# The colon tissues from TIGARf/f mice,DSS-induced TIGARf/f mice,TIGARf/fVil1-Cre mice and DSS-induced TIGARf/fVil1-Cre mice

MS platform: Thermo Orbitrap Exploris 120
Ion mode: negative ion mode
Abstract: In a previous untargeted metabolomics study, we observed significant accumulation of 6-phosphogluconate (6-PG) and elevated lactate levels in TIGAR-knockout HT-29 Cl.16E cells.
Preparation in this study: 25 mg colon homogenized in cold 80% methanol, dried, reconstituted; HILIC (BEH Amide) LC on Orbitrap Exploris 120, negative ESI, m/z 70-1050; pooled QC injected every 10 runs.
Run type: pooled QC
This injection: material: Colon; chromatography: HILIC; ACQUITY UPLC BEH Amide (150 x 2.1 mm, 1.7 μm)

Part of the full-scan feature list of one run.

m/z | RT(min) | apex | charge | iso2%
305.0010 | 2.49 | 8.5e4 | - | -
241.0248 | 2.49 | 7.4e4 | - | -
309.9538 | 2.49 | 6.8e4 | - | -
265.0567 | 2.49 | 6.8e4 | - | -
219.9621 | 2.49 | 6.4e4 | - | -
236.9226 | 2.49 | 6.3e4 | - | -
205.0483 | 2.49 | 5.8e4 | - | -
263.0069 | 2.49 | 4.8e4 | - | -
203.8446 | 2.49 | 4.8e4 | - | -
251.9716 | 2.49 | 4.7e4 | - | -
310.9516 | 2.49 | 4.3e4 | - | -
306.9974 | 2.49 | 4.2e4 | - | -
300.9726 | 2.49 | 4.2e4 | - | -
276.0036 | 2.49 | 4.1e4 | - | -
284.0088 | 2.49 | 3.8e4 | - | -
312.9281 | 2.49 | 3.4e4 | - | -
293.9376 | 2.49 | 2.8e4 | - | -
308.9968 | 2.49 | 2.8e4 | - | -
183.0506 | 2.49 | 2.3e4 | - | -
203.0741 | 2.49 | 2.2e4 | - | -
194.0036 | 2.50 | 1.4e5 | - | -
276.0159 | 2.50 | 8.4e4 | - | -
287.9861 | 2.50 | 4.4e4 | - | -
280.9567 | 2.50 | 4.3e4 | - | -
373.9834 | 2.50 | 3.8e4 | - | -
282.9534 | 2.50 | 3.2e4 | - | -
347.0593 | 2.50 | 2.4e4 | - | -
161.9135 | 2.51 | 5.8e4 | - | -
155.8742 | 2.51 | 3.3e4 | - | -
364.9770 | 2.52 | 9.3e4 | - | -
301.0021 | 2.52 | 4.9e4 | - | -
288.8985 | 2.52 | 4.3e4 | - | -
282.9898 | 2.52 | 4.0e4 | - | -
366.9720 | 2.52 | 3.5e4 | - | -
155.9774 | 2.52 | 3.0e4 | - | -
360.9357 | 2.52 | 2.3e4 | - | -
276.9363 | 2.53 | 2.3e5 | - | -
381.0088 | 2.53 | 1.8e5 | 1 | -
297.9978 | 2.53 | 1.3e5 | - | -
363.0368 | 2.53 | 1.0e5 | - | -
369.0541 | 2.53 | 9.9e4 | - | -
280.9317 | 2.53 | 9.8e4 | - | -
303.0252 | 2.53 | 9.7e4 | - | -
195.0118 | 2.53 | 9.2e4 | - | -
212.0236 | 2.53 | 7.2e4 | - | -
382.0904 | 2.53 | 6.1e4 | - | -
385.0280 | 2.53 | 3.9e4 | - | -
259.9209 | 2.53 | 3.2e4 | - | -
301.1292 | 2.53 | 2.6e4 | - | -
209.0456 | 2.53 | 2.4e4 | - | -
341.1950 | 2.53 | 2.3e4 | - | -
399.9794 | 2.53 | 2.1e4 | - | -
254.9483 | 2.53 | 2.1e4 | - | -
157.9532 | 2.54 | 2.0e5 | - | -
184.9276 | 2.54 | 1.7e5 | - | -
191.9207 | 2.54 | 1.4e5 | - | -
166.9450 | 2.54 | 1.1e5 | - | -
200.9452 | 2.54 | 1.0e5 | - | -
209.9379 | 2.54 | 7.6e4 | - | -
154.9476 | 2.54 | 5.2e4 | - | -
238.9215 | 2.54 | 4.1e4 | - | -
202.9406 | 2.54 | 3.7e4 | - | -
232.9246 | 2.54 | 2.8e4 | - | -
196.0250 | 2.54 | 2.2e4 | - | -
217.9104 | 2.54 | 2.2e4 | - | -
398.9815 | 2.55 | 5.0e4 | - | -
365.0308 | 2.55 | 3.1e4 | - | -
196.9944 | 2.55 | 2.9e4 | - | -
176.8434 | 2.55 | 2.7e4 | - | -
358.9383 | 2.55 | 2.7e4 | - | -
292.0343 | 2.55 | 2.4e4 | - | -
160.0375 | 2.58 | 1.1e5 | - | -
319.0533 | 2.58 | 8.9e4 | - | -
200.9755 | 2.58 | 8.7e4 | - | -
161.0218 | 2.58 | 7.0e4 | - | -
159.0426 | 2.58 | 4.9e4 | - | -
256.0575 | 2.58 | 2.9e4 | - | -
241.9731 | 2.59 | 1.9e5 | - | -
224.9576 | 2.59 | 1.5e5 | - | -
278.9332 | 2.59 | 1.3e5 | - | -
176.9602 | 2.59 | 4.3e4 | - | -
177.0341 | 2.59 | 3.6e4 | - | -
175.8284 | 2.59 | 2.8e4 | - | -
249.9778 | 2.59 | 2.6e4 | - | -
155.0713 | 2.59 | 2.3e4 | - | -
349.2043 | 2.59 | 2.3e4 | - | -
353.3054 | 2.59 | 2.2e4 | - | -
175.9959 | 2.59 | 2.1e4 | - | -
375.9182 | 2.60 | 2.6e4 | - | -
185.0456 | 2.60 | 2.2e4 | - | -
290.1397 | 2.60 | 2.0e4 | - | -
214.0359 | 2.61 | 4.9e4 | - | -
324.9696 | 2.61 | 3.6e4 | - | -
359.2221 | 2.61 | 2.7e4 | - | -
256.9972 | 2.62 | 2.4e5 | - | -
174.9685 | 2.62 | 2.3e5 | - | -
181.9613 | 2.62 | 2.1e5 | - | -
164.9460 | 2.62 | 1.8e5 | - | -
172.0404 | 2.62 | 1.7e5 | - | -
150.0231 | 2.62 | 1.1e5 | - | -
381.9431 | 2.62 | 8.8e4 | - | -
159.9452 | 2.62 | 7.3e4 | - | -
157.9707 | 2.62 | 6.4e4 | - | -
182.9637 | 2.62 | 4.9e4 | - | -
300.9615 | 2.62 | 3.4e4 | - | -
159.0564 | 2.62 | 2.4e4 | - | -
183.9602 | 2.63 | 1.5e5 | - | -
162.0562 | 2.63 | 7.0e4 | - | -
246.0884 | 2.63 | 5.7e4 | - | -
221.9533 | 2.63 | 4.4e4 | - | -
173.0720 | 2.63 | 2.9e4 | - | -
392.2887 | 2.63 | 2.7e4 | - | -
230.9821 | 2.63 | 2.4e4 | - | -
216.9151 | 2.63 | 2.0e4 | - | -
181.9114 | 2.64 | 4.7e4 | - | -
246.9655 | 2.65 | 3.4e4 | - | -
165.0782 | 2.66 | 5.7e4 | - | -
222.7915 | 2.66 | 3.1e4 | - | -
360.0160 | 2.66 | 2.6e4 | - | -
234.0772 | 2.67 | 4.3e4 | - | -
169.0871 | 2.67 | 2.7e4 | - | -
193.0037 | 2.67 | 2.4e4 | - | -
261.0881 | 2.67 | 2.1e4 | - | -
160.0375 | 2.67 | 1.1e5 | - | -
184.9840 | 2.67 | 2.7e4 | - | -
245.7976 | 2.68 | 2.5e5 | - | -
178.8152 | 2.68 | 1.9e5 | - | -
287.7496 | 2.68 | 1.9e5 | - | -
256.7351 | 2.68 | 1.8e5 | - | -
285.7518 | 2.68 | 1.7e5 | - | -
213.8258 | 2.68 | 1.5e5 | - | -
264.7261 | 2.68 | 1.1e5 | - | -
304.6802 | 2.68 | 1.0e5 | - | -
222.7648 | 2.68 | 9.6e4 | - | -
289.7473 | 2.68 | 9.3e4 | - | -
215.8248 | 2.68 | 9.2e4 | - | -
163.8964 | 2.68 | 9.1e4 | - | -
262.8275 | 2.68 | 9.0e4 | - | -
190.0874 | 2.68 | 8.9e4 | - | -
180.8130 | 2.68 | 8.4e4 | - | -
306.6781 | 2.68 | 7.9e4 | - | -
262.8722 | 2.68 | 7.7e4 | - | -
260.8298 | 2.68 | 7.4e4 | - | -
283.7542 | 2.68 | 7.1e4 | - | -
224.7627 | 2.68 | 6.1e4 | - | -
302.6824 | 2.68 | 6.0e4 | - | -
247.7951 | 2.68 | 5.8e4 | - | -
236.8066 | 2.68 | 5.8e4 | - | -
223.8099 | 2.68 | 5.4e4 | - | -
169.8496 | 2.68 | 5.3e4 | - | -
221.8125 | 2.68 | 5.3e4 | - | -
245.8572 | 2.68 | 5.1e4 | - | -
159.0425 | 2.68 | 4.7e4 | - | -
268.8211 | 2.68 | 4.4e4 | - | -
234.8086 | 2.68 | 4.1e4 | - | -
243.8595 | 2.68 | 3.8e4 | - | -
261.8275 | 2.68 | 3.8e4 | - | -
236.8299 | 2.68 | 3.7e4 | - | -
261.7306 | 2.68 | 3.7e4 | - | -
270.7379 | 2.68 | 3.6e4 | - | -
219.7784 | 2.68 | 3.3e4 | - | -
209.7876 | 2.68 | 3.2e4 | - | -
264.8234 | 2.68 | 3.0e4 | - | -
167.8515 | 2.68 | 2.5e4 | - | -
316.9560 | 2.68 | 2.2e4 | - | -
209.1548 | 2.69 | 2.2e5 | - | -
196.9798 | 2.69 | 2.2e5 | - | -
220.7760 | 2.69 | 1.3e5 | - | -
176.8174 | 2.69 | 1.0e5 | - | -
266.7408 | 2.69 | 9.5e4 | - | -
211.8272 | 2.69 | 9.3e4 | - | -
268.7394 | 2.69 | 8.9e4 | - | -
238.8277 | 2.69 | 7.9e4 | - | -
165.8944 | 2.69 | 7.8e4 | - | -
264.8696 | 2.69 | 5.0e4 | - | -
159.1027 | 2.69 | 4.9e4 | - | -
294.9857 | 2.69 | 4.7e4 | - | -
263.8257 | 2.69 | 3.1e4 | - | -
264.7419 | 2.69 | 3.0e4 | - | -
213.7842 | 2.69 | 2.9e4 | - | -
159.8868 | 2.69 | 2.7e4 | - | -
233.8108 | 2.69 | 2.5e4 | - | -
166.9838 | 2.69 | 2.3e4 | - | -
184.0615 | 2.71 | 2.3e5 | - | -
287.0884 | 2.71 | 4.8e4 | - | -
311.0071 | 2.71 | 4.1e4 | - | -
389.2903 | 2.71 | 3.5e4 | - | -
312.0051 | 2.71 | 2.6e4 | - | -
165.0410 | 2.71 | 2.5e4 | - | -
173.0448 | 2.71 | 2.1e4 | - | -
231.9785 | 2.72 | 2.2e5 | - | -
217.0482 | 2.72 | 2.0e5 | - | -
263.0439 | 2.72 | 1.5e5 | - | -
172.0881 | 2.72 | 1.0e5 | - | -
293.0343 | 2.72 | 9.3e4 | - | -
245.9684 | 2.72 | 8.4e4 | - | -
220.0228 | 2.72 | 5.1e4 | - | -
175.9400 | 2.72 | 4.3e4 | - | -
309.0705 | 2.72 | 4.2e4 | - | -
265.0408 | 2.72 | 3.9e4 | - | -
